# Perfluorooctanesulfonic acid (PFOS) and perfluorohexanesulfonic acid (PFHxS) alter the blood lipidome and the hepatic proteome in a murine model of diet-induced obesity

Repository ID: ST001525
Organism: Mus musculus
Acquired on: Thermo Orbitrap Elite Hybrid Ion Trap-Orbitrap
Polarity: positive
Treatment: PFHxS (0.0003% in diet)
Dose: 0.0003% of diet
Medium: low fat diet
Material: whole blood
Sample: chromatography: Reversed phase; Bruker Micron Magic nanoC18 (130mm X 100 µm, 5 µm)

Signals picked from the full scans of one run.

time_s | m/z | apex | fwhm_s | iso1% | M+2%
3010 | 467.102 | 9.7e6 | 39 | 41 | 21
3010 | 929.224 | 4.8e6 | 35 | 85 | 71
3010 | 963.250 | 1.6e6 | 55 | 91 | 77
3010 | 924.269 | 1.2e6 | 62 | 80 | 70
3010 | 615.139 | 7.9e5 | 59 | 47 | 26
3010 | 1003.242 | 4.9e5 | 43 | 94 | 74
3010 | 449.113 | 3.5e5 | 31 | 19 | -
3010 | 418.996 | 2.4e5 | 59 | 26 | 19
3010 | 1151.279 | 2.3e5 | 36 | 102 | 95
3010 | 579.106 | 1.9e5 | 59 | 36 | 28
3010 | 998.286 | 1.6e5 | 66 | 90 | 68
3010 | 614.179 | 1.6e5 | 94 | 27 | -
3010 | 906.257 | 1.5e5 | 62 | 74 | 61
3010 | 832.239 | 1.4e5 | 62 | 72 | 51
3010 | 1078.261 | 1.4e5 | 36 | 74 | 46
3010 | 855.205 | 1.4e5 | 58 | 78 | 60
3010 | 382.044 | 1.4e5 | 39 | 23 | 19
3010 | 536.164 | 1.3e5 | 77 | 42 | 27
3010 | 799.181 | 1.1e5 | 51 | 65 | 45
3010 | 471.095 | 1.0e5 | 35 | - | -
3010 | 565.565 | 8.7e4 | 59 | 55 | -
3010 | 1147.324 | 8.7e4 | 58 | 80 | 55
3010 | 553.389 | 7.9e4 | 95 | - | -
3010 | 711.110 | 7.5e4 | 59 | 58 | 48
3010 | 1146.323 | 7.4e4 | 62 | - | -
3010 | 601.177 | 7.0e4 | 95 | 55 | -
3010 | 413.058 | 6.8e4 | 66 | 25 | -
3010 | 1054.294 | 6.3e4 | 62 | 104 | 81
3010 | 1225.299 | 6.2e4 | 36 | 114 | -
3010 | 541.120 | 5.5e4 | 62 | 52 | 30
3010 | 911.213 | 5.3e4 | 36 | 75 | 63
3010 | 449.096 | 5.1e4 | 39 | - | -
3010 | 1060.250 | 4.9e4 | 19 | 69 | 37
3010 | 841.153 | 4.8e4 | 54 | 77 | 61
3010 | 767.135 | 4.8e4 | 31 | 72 | 52
3010 | 837.195 | 4.7e4 | 59 | - | -
3010 | 838.195 | 4.6e4 | 39 | 59 | 26
3010 | 707.167 | 4.6e4 | 66 | 52 | 42
3010 | 1072.305 | 4.5e4 | 86 | 98 | 77
3010 | 433.065 | 4.3e4 | 51 | - | -
3010 | 483.076 | 4.3e4 | 50 | 31 | -
3010 | 851.250 | 3.7e4 | 70 | 63 | 37
3010 | 639.071 | 3.7e4 | 35 | 52 | 36
3010 | 914.193 | 3.6e4 | 31 | 73 | 68
3010 | 547.402 | 3.4e4 | 39 | - | -
3010 | 645.203 | 3.3e4 | 59 | 59 | -
3010 | 452.076 | 3.3e4 | 32 | - | -
3010 | 669.155 | 3.2e4 | 51 | 59 | 42
3010 | 493.049 | 3.1e4 | 43 | 89 | -
3010 | 983.255 | 3.1e4 | 62 | 74 | 42
3010 | 491.035 | 3.1e4 | 39 | - | -
3010 | 358.048 | 3.0e4 | 46 | - | -
3010 | 765.153 | 3.0e4 | 73 | 59 | -
3010 | 631.112 | 2.9e4 | 94 | - | -
3010 | 363.023 | 2.8e4 | 31 | - | -
3010 | 443.105 | 2.8e4 | 82 | - | -
3010 | 563.110 | 2.6e4 | 42 | - | -
3010 | 401.341 | 2.6e4 | 35 | - | -
3010 | 766.159 | 2.4e4 | 89 | - | -
3010 | 1220.343 | 2.4e4 | 58 | 108 | 97
3010 | 945.197 | 2.3e4 | 50 | 80 | -
3010 | 762.179 | 2.3e4 | 66 | 76 | 59
3010 | 442.011 | 2.2e4 | 31 | - | -
3010 | 1024.237 | 2.1e4 | 67 | - | -
3010 | 691.136 | 2.1e4 | 71 | - | -
3010 | 786.130 | 2.1e4 | 73 | 62 | -
3010 | 550.628 | 2.0e4 | 78 | - | -
3010 | 549.058 | 1.9e4 | 66 | - | -
3010 | 647.165 | 1.7e4 | 50 | - | -
3010 | 429.702 | 1.7e4 | 58 | - | -
3010 | 603.138 | 1.6e4 | 118 | - | -
3014 | 610.184 | 6.1e6 | 94 | - | -
3014 | 462.147 | 1.0e6 | 35 | 23 | 15
3014 | 767.172 | 2.7e4 | 43 | 78 | 66
3014 | 624.040 | 2.5e4 | 95 | - | -
3014 | 980.275 | 2.4e4 | 46 | - | -
3014 | 836.197 | 1.9e4 | 58 | - | -
3014 | 795.219 | 1.8e4 | 43 | - | -
3014 | 471.135 | 1.7e4 | 86 | - | -
3030 | 611.184 | 3.4e6 | 91 | 62 | 18
3030 | 751.193 | 2.3e4 | 74 | - | -
3030 | 981.276 | 2.0e4 | 66 | - | -
3030 | 836.235 | 2.0e4 | 59 | - | -
3034 | 1150.322 | 2.6e4 | 82 | - | -
3038 | 353.344 | 1.4e5 | 180 | - | -
3041 | 624.198 | 1.7e4 | 39 | - | -
3045 | 781.187 | 6.9e6 | 110 | 73 | 60
3045 | 850.249 | 4.1e4 | 109 | - | -
3045 | 554.392 | 2.5e4 | 98 | - | -
3045 | 603.174 | 1.7e4 | 94 | - | -
3049 | 799.158 | 4.4e4 | 59 | - | -
3049 | 790.245 | 1.9e4 | 55 | - | -
3049 | 814.630 | 1.7e4 | 83 | - | -
3049 | 354.337 | 1.6e4 | 163 | - | -
3065 | 776.232 | 3.7e6 | 59 | 73 | 60
3065 | 787.602 | 2.1e5 | 64 | - | -
3065 | 797.159 | 8.3e4 | 59 | 61 | -
3065 | 772.584 | 4.9e4 | 59 | 45 | 15
3065 | 732.552 | 3.7e4 | 60 | 44 | -
3065 | 789.618 | 3.5e4 | 67 | - | -
3065 | 810.599 | 3.3e4 | 59 | 44 | -
3065 | 753.612 | 3.2e4 | 64 | - | -
3065 | 803.168 | 3.0e4 | 48 | 72 | 48
3065 | 746.604 | 2.8e4 | 59 | - | -
3065 | 800.158 | 2.5e4 | 48 | - | -
3065 | 812.614 | 2.4e4 | 83 | - | -
3069 | 761.588 | 1.0e6 | 60 | 19 | -
3069 | 746.568 | 1.0e5 | 55 | 48 | 11
3069 | 703.573 | 7.8e4 | 57 | - | -
3069 | 784.584 | 6.0e4 | 68 | 51 | -
3069 | 718.573 | 5.5e4 | 68 | - | -
3069 | 808.580 | 5.2e4 | 40 | 47 | -
3069 | 759.572 | 4.2e4 | 64 | - | -
3069 | 524.370 | 3.1e4 | 57 | - | -
3069 | 768.551 | 2.6e4 | 48 | 43 | -
3069 | 832.583 | 2.3e4 | 59 | - | -
3069 | 790.557 | 2.2e4 | 36 | 47 | -
3069 | 754.573 | 1.8e4 | 67 | - | -
3078 | 369.351 | 3.1e4 | 256 | - | -
3078 | 762.527 | 1.6e4 | 65 | 48 | -
3082 | 760.585 | 2.2e6 | 64 | - | -
3082 | 786.599 | 4.8e5 | 64 | - | -
3082 | 782.566 | 2.4e5 | 49 | 43 | -
3082 | 806.567 | 1.9e5 | 64 | 47 | -
3082 | 758.568 | 9.1e4 | 64 | - | -
3082 | 734.568 | 8.8e4 | 64 | 38 | -
3082 | 788.615 | 7.1e4 | 72 | - | -
3082 | 520.339 | 6.4e4 | 41 | 32 | -
3082 | 704.576 | 3.5e4 | 45 | 20 | -
3082 | 544.339 | 3.2e4 | 45 | 33 | -
3082 | 763.593 | 3.2e4 | 72 | - | -
3082 | 719.576 | 2.6e4 | 72 | - | -
3082 | 756.551 | 2.2e4 | 57 | - | -
3082 | 494.324 | 1.7e4 | 41 | - | -
3082 | 833.586 | 1.7e4 | 36 | - | -
3082 | 754.615 | 1.6e4 | 67 | - | -
3089 | 399.080 | 1.8e4 | 29 | - | -
3089 | 376.395 | 1.6e4 | 109 | 33 | -
3106 | 577.518 | 3.3e4 | 152 | 37 | -
3143 | 393.086 | 5.1e4 | 21 | 12 | -
3152 | 451.164 | 3.5e5 | 58 | 20 | 2
3152 | 473.146 | 1.5e5 | 43 | 16 | 2
3152 | 433.152 | 2.0e4 | 42 | 18 | -
3156 | 489.111 | 2.0e4 | 38 | 19 | -
3164 | 395.102 | 1.0e5 | 80 | 12 | 1
3167 | 478.329 | 5.6e4 | 60 | 17 | 3
3172 | 605.550 | 7.8e4 | 140 | 35 | -
3172 | 544.339 | 3.1e4 | 32 | 26 | -
3181 | 570.546 | 2.2e4 | 74 | - | -
3184 | 502.329 | 1.6e4 | 41 | 24 | -
3193 | 393.086 | 3.3e4 | 15 | 13 | -
3221 | 776.232 | 6.8e5 | 81 | 72 | 62
3221 | 924.269 | 5.8e4 | 78 | 86 | 71
